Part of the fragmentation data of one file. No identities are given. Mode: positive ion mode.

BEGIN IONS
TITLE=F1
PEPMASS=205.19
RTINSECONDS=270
70.0448 3
86.0463 3
132.0237 4
145.0000 31
161.0393 3
162.9102 9
174.1960 8
175.0730 5
176.1386 3
185.0590 7
186.0733 16
187.1042 17
188.0302 100
189.0567 12
END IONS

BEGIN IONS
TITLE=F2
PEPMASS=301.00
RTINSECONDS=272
219.1643 2
243.2318 2
255.0396 3
270.1936 3
271.1325 2
273.1805 3
281.1310 100
282.1241 50
283.0688 22
284.0377 8
284.9403 4
290.3349 3
298.7966 6
END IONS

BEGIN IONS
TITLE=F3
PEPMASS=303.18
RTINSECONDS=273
205.0782 19
209.1710 16
244.1695 17
257.2496 18
273.0444 36
274.1891 16
275.0987 15
279.0518 20
283.0331 83
284.1138 82
285.1214 100
286.1390 36
287.1348 18
291.9644 15
END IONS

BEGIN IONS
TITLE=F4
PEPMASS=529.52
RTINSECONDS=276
355.4038 4
408.9345 18
441.2372 5
465.5294 18
471.0930 8
474.5468 100
481.5631 20
507.6933 4
510.3116 4
512.2373 4
513.6960 5
516.7418 14
517.4156 4
521.9144 5
END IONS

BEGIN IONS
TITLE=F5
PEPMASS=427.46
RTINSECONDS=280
320.9951 17
337.2240 11
340.9361 10
358.7191 15
367.0596 100
368.0707 13
372.8371 18
381.1748 11
390.8102 14
407.1685 15
408.2206 15
409.1955 16
410.1599 16
417.9292 10
END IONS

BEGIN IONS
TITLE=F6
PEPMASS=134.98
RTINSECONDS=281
86.0138 5
87.0491 14
88.8936 100
89.9854 8
91.0059 2
107.1194 7
114.9460 4
117.0444 31
118.9683 3
END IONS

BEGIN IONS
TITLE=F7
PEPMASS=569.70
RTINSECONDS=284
487.4815 13
541.4064 31
542.0312 39
545.2234 13
549.3088 40
550.3798 41
551.5287 100
552.4528 49
553.4530 15
555.5479 17
557.5426 41
558.7755 18
559.7241 12
560.9926 12
END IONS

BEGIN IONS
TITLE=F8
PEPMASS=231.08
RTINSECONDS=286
58.9349 19
69.9637 38
72.0000 12
86.0894 22
116.0347 25
173.1591 13
189.0536 14
190.9470 13
203.1983 35
206.8933 13
211.1171 27
212.1366 59
213.0330 27
214.1168 100
END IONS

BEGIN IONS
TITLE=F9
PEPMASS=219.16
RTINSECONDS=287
131.0257 7
155.0245 72
159.0316 31
173.0969 30
174.0861 14
175.0719 9
176.9637 11
184.9929 29
189.0443 15
191.0370 18
199.0831 100
200.1539 31
201.0437 38
202.0959 16
END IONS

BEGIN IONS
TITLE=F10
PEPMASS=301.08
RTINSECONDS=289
219.1622 5
255.1679 5
257.1677 4
270.0924 5
271.1862 4
273.1316 5
281.0642 100
282.0982 74
283.0541 22
284.0962 12
285.1334 7
291.0789 5
292.0042 4
298.7792 6
END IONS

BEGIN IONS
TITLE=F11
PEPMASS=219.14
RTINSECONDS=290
155.1060 72
158.9744 26
173.0860 30
174.1221 11
175.0890 8
176.9051 9
185.0012 20
189.0273 10
190.9816 14
199.1097 100
200.1498 31
201.0788 27
202.1927 11
210.2093 8
END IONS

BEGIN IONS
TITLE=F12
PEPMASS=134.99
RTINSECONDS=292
86.1087 4
87.1053 14
88.9966 100
90.1029 6
107.0481 7
115.0577 6
116.0473 9
116.9155 40
118.9936 5
END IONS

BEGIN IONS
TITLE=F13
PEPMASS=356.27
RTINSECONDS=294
267.0618 10
268.0698 2
269.0483 7
284.9666 100
285.9275 26
286.9742 18
287.9551 3
312.8265 3
339.0815 5
END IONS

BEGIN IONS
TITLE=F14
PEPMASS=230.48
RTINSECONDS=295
58.9962 34
70.0509 65
72.0868 20
86.0728 32
115.9944 44
173.0608 36
183.0752 18
190.8359 23
201.1308 22
203.1939 53
211.1379 61
212.1371 100
213.1375 57
214.0992 74
END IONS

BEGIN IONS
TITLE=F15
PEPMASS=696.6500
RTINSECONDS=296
283.2950 37
441.2725 17
517.1621 28
532.2509 17
582.2592 16
637.4457 33
666.7601 100
667.7869 29
676.3318 48
677.4205 57
678.4319 55
679.4891 62
680.5187 37
683.2643 20
END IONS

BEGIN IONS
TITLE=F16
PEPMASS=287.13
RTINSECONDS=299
269.1226 100
270.0534 25
270.9885 17
272.0306 3
END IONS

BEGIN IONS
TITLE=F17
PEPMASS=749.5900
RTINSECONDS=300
384.1910 24
504.3388 34
548.2646 26
555.5375 100
565.9796 22
662.6094 30
719.6346 30
728.3452 32
728.9677 44
729.5718 62
730.5520 37
731.6737 32
732.6807 48
733.5835 41
END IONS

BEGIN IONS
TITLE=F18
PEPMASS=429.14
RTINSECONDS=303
321.0206 10
341.0757 18
358.1180 16
358.7978 100
359.8127 27
367.0280 85
368.0789 13
369.1923 9
372.8087 13
381.0579 8
383.2541 9
409.3253 13
410.2864 13
411.2668 15
END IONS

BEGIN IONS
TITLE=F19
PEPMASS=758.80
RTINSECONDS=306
518.4227 45
520.4270 44
566.1268 28
573.9120 22
726.7139 80
727.4662 51
728.1051 41
734.9305 21
735.8541 49
736.7291 54
738.3761 28
739.3043 52
740.3041 100
741.3154 46
END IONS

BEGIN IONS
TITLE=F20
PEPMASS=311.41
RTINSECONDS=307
95.1046 24
166.1370 30
247.2200 19
265.1779 36
281.1351 23
282.1496 36
283.0890 85
284.0698 25
291.1500 43
292.1998 100
293.1567 75
294.1879 42
295.2429 20
301.1030 21
END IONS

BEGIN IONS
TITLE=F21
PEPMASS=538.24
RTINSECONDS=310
362.4467 14
416.0448 17
417.9640 3
472.3671 6
473.1279 5
481.5641 100
482.5226 13
483.5298 4
502.5948 3
519.3876 4
520.3271 4
521.2409 3
524.0842 14
529.0255 29
END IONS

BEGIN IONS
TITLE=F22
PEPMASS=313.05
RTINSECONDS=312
95.0296 15
134.9976 15
247.2742 17
265.2274 21
267.1420 20
269.2777 14
282.9585 100
284.0763 28
285.0053 33
293.2035 73
294.1650 48
295.1759 37
296.1693 25
300.7765 32
END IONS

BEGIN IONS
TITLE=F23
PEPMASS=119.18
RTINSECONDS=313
58.9660 6
60.0917 11
71.9839 100
73.0942 7
74.0226 7
84.9158 10
88.9544 2
91.0212 4
93.0007 2
100.1229 6
101.0357 17
101.9362 22
103.0479 7
110.0701 4
END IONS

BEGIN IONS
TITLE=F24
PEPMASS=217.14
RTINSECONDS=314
69.9516 10
155.0752 73
156.1015 9
159.0087 6
173.1253 22
185.0173 19
187.1572 7
188.1360 5
188.9995 6
196.2196 5
197.0912 12
198.1377 19
199.1180 100
200.0979 22
END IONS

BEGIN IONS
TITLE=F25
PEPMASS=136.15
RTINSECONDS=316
80.9781 9
89.0830 23
91.1157 5
93.0554 11
94.9773 5
106.9993 23
108.0279 3
109.0499 9
116.9818 100
118.1319 9
119.0199 86
120.0870 3
124.9668 6
126.0737 6
END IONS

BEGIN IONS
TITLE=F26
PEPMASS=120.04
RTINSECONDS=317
60.0300 2
72.0400 17
73.9766 2
85.0333 6
93.0619 2
101.0804 5
102.8910 100
END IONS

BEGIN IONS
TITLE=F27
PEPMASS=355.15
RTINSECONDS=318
267.0831 9
269.0767 7
284.8991 100
285.9027 24
286.9135 15
339.0157 5
340.1602 2
END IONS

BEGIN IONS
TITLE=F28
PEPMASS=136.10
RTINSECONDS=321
85.9156 7
87.0565 4
87.9668 4
89.0528 17
90.0748 12
91.0656 4
92.9498 16
94.9495 15
107.1018 38
108.0452 4
109.0263 10
117.0137 100
119.0230 91
128.0475 2
END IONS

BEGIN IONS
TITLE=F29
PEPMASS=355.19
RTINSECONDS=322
267.0565 8
267.9644 2
269.0284 7
284.9525 100
285.9842 26
286.9924 17
339.1072 6
340.1011 2
END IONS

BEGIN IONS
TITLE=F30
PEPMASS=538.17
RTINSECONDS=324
362.4427 68
415.8140 52
416.4734 19
418.0398 12
472.5485 46
482.5599 48
483.4517 13
502.1020 16
519.9493 11
521.4210 12
523.8549 33
524.6405 26
527.2509 17
529.0533 100
END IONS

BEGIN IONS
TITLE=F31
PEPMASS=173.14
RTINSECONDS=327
59.0361 62
98.9337 4
100.9976 14
111.0357 5
114.9914 96
117.0408 100
118.0939 7
128.0708 4
128.9917 3
147.0701 4
153.9931 4
155.0282 46
156.0037 10
157.0858 3
END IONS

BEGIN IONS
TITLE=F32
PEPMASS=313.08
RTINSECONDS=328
95.1012 21
135.0638 24
247.2156 29
265.2488 34
267.1396 25
269.1693 21
283.1038 89
284.0725 32
285.0160 45
293.1467 91
294.1961 80
295.2603 100
296.3064 43
300.8469 47
END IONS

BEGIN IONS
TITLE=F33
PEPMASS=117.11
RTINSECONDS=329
58.9683 100
60.0497 3
70.0266 6
72.0101 31
73.0724 4
89.0743 3
97.0232 7
97.9553 4
98.8942 36
END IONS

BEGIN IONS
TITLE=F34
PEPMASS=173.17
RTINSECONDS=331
59.0729 64
98.9034 5
101.1320 12
111.0866 8
114.9877 95
117.0162 100
117.9871 7
129.0504 4
145.0721 3
147.0240 4
154.0345 5
155.0759 79
156.0953 11
157.1365 5
END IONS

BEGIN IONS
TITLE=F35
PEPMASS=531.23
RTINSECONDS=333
408.9803 17
441.2701 4
471.1121 8
474.5094 100
475.5098 15
481.3235 13
482.0077 12
508.0744 5
511.2075 5
512.2516 5
513.1628 5
517.1232 20
518.3176 4
522.0357 42
END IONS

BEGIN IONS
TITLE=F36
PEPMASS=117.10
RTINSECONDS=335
58.9508 100
60.0330 4
70.0656 6
71.9898 37
72.9713 3
84.9954 2
87.0010 2
89.0537 3
96.9557 6
98.0353 5
98.9354 37
100.0614 3
END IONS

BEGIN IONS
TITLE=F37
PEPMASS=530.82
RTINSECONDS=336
362.3046 17
363.0085 6
408.9652 27
441.2221 8
465.5034 18
471.2563 10
472.5700 12
474.3341 100
475.0298 67
481.5401 31
511.2748 8
513.3188 13
517.0503 27
521.9882 43
END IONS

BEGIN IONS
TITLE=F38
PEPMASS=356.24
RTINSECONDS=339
267.0486 9
269.0128 7
284.9953 100
285.9669 23
286.9146 17
288.0464 2
339.0921 6
340.1259 2
END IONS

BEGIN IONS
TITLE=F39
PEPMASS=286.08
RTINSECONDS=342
152.0758 2
268.9774 100
269.9800 18
270.9882 11
END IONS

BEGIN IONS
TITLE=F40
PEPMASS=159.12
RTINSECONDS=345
70.9531 4
86.0251 6
87.0670 5
98.8968 100
101.0444 9
114.9873 16
116.9191 10
128.9568 16
130.0503 6
131.0184 4
132.0818 5
138.9700 5
140.0402 7
140.9946 13
END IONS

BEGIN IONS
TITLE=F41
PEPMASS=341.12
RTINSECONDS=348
159.1478 7
295.2586 26
296.2861 3
306.1973 8
312.3070 8
312.9734 31
314.1004 4
321.2065 8
322.2172 6
323.3359 19
324.2107 100
325.0493 38
326.0404 15
327.0295 9
END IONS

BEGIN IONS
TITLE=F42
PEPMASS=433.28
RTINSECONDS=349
155.0334 100
156.1572 7
173.0763 7
217.1275 16
261.1936 4
345.1795 7
359.8167 2
360.7689 5
389.2457 63
390.2818 12
413.1470 3
414.1594 3
415.2141 6
416.3063 2
END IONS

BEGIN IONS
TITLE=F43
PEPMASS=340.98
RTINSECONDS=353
159.1248 9
295.2533 28
296.2598 4
306.1271 9
312.1566 3
312.9003 35
314.0357 6
321.2492 7
322.1844 6
323.1571 15
324.1671 100
325.0663 40
326.0458 10
327.0159 10
END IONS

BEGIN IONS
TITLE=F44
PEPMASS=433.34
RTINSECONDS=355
155.0494 100
156.0287 7
173.2174 6
217.2123 16
261.2067 5
345.2028 6
360.8177 5
389.2040 59
390.1947 13
413.2373 3
414.2118 4
415.2075 6
416.2995 4
424.2814 4
END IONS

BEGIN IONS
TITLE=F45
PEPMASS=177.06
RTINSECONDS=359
58.9912 47
86.9780 14
88.9886 29
100.9613 63
115.0970 37
116.9936 100
117.9332 18
132.0872 15
133.0650 82
147.0533 15
155.0336 27
156.9708 33
158.1886 29
158.9437 90
END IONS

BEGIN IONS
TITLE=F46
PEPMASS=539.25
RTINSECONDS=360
362.2494 11
363.0292 5
415.9598 16
418.0829 3
472.5378 4
481.5622 100
482.5704 9
483.5807 4
502.0760 4
521.2090 3
523.8351 11
524.6594 6
529.1038 34
530.0643 4
END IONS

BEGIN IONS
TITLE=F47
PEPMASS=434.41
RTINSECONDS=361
155.0745 100
156.0704 9
173.1390 6
217.0865 12
218.1581 2
261.1866 4
345.2281 6
389.2184 55
390.2584 12
391.2484 2
414.3810 4
415.2360 4
416.3036 3
417.2760 3
END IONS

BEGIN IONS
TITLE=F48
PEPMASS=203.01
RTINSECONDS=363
69.9859 20
86.0626 35
132.1125 28
141.9740 28
157.1013 29
158.1559 22
159.0367 20
171.0797 27
173.1599 50
174.1044 80
182.9250 49
183.9920 39
185.0143 82
186.0797 100
END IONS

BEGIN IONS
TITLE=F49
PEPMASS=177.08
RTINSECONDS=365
58.9764 49
89.0882 39
100.9508 65
114.9986 44
116.1549 13
117.0518 100
117.9631 19
132.9931 84
147.0045 16
154.9439 22
156.9925 35
158.1451 30
158.9583 87
160.0987 13
END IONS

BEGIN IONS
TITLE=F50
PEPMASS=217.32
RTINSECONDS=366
69.9782 10
155.0530 69
156.0103 10
159.1189 8
173.0969 22
185.0149 33
188.9622 7
191.0773 10
196.2376 6
197.1039 7
198.1378 18
199.0358 100
200.1145 26
201.0767 9
END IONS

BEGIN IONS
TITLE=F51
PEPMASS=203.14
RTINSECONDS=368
86.0958 26
132.1329 26
142.1224 34
144.9999 37
157.1284 23
159.0175 24
173.1203 37
174.0461 86
174.9489 40
183.0737 45
184.0595 42
185.0403 78
186.0135 100
192.1583 28
END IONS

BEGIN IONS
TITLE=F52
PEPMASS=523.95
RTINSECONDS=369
295.3347 9
312.8893 14
401.6852 11
458.9753 12
467.5355 100
469.2207 12
504.3686 10
505.5077 16
506.3994 13
507.2938 11
508.5568 12
509.8361 19
514.7678 29
515.3923 11
END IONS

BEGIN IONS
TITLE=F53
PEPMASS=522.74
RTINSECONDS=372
313.0232 14
401.9228 19
463.3574 12
467.5246 100
474.3783 28
475.1058 19
492.6856 24
502.2823 13
503.2732 15
504.3437 19
505.4345 13
506.4118 10
508.8316 11
510.0333 18
END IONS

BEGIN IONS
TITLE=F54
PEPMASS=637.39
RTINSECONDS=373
311.3708 4
517.0226 5
545.3137 6
577.2061 8
579.3825 4
581.2931 100
582.2761 29
608.4852 12
609.2665 9
617.3221 8
618.3270 10
619.3673 7
620.3627 14
621.2083 9
END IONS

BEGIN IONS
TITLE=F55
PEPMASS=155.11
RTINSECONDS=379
109.9802 59
111.0651 50
124.0532 29
125.0884 12
126.1374 14
127.0306 61
128.1206 15
133.0535 68
133.9414 28
135.0061 100
136.0022 44
137.0412 44
138.0374 29
146.0413 52
END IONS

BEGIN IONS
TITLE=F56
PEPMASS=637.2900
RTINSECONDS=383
516.7566 4
517.4462 3
545.2863 6
577.2079 7
581.2799 100
582.2808 33
607.4214 4
608.4995 8
609.2281 8
617.3058 9
618.4629 8
619.5664 5
620.3231 10
621.1122 9
END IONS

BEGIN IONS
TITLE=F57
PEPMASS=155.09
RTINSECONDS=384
111.0899 42
112.0114 13
124.0646 23
125.0963 14
126.0610 22
127.1289 75
128.1319 15
132.9315 66
134.9473 100
135.9698 48
137.0289 51
138.1235 30
146.0627 67
147.0957 17
END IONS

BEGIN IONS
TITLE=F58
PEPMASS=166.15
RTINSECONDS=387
120.0231 100
121.0127 11
123.0424 2
147.0182 11
148.0228 3
149.0592 30
END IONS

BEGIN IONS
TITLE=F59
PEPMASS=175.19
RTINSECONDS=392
59.0864 47
60.0223 5
86.9546 4
101.0683 26
111.1044 5
115.0052 47
117.0966 100
118.0113 7
147.0723 4
155.0625 68
156.0400 9
157.0327 12
158.0542 5
159.1479 4
END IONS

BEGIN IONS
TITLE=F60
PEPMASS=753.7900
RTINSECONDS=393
398.2422 16
546.0592 9
555.0686 100
556.0709 14
589.2047 18
675.4869 15
720.3016 10
721.2637 7
733.2632 13
734.2074 8
735.2802 16
736.0497 21
736.7162 12
742.1377 8
END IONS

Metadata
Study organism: Data from multiple bacteria
Mass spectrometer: LTQ FT
Preparation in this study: Direct infusion of bacterial extracts or nanoDESI-MS/MS sampling from agar cultures on LTQ FT instrument.
Method: direct infusion of extract, LTQ FT
Title: Molecular networking as a dereplication strategy -Figure 4
MassIVE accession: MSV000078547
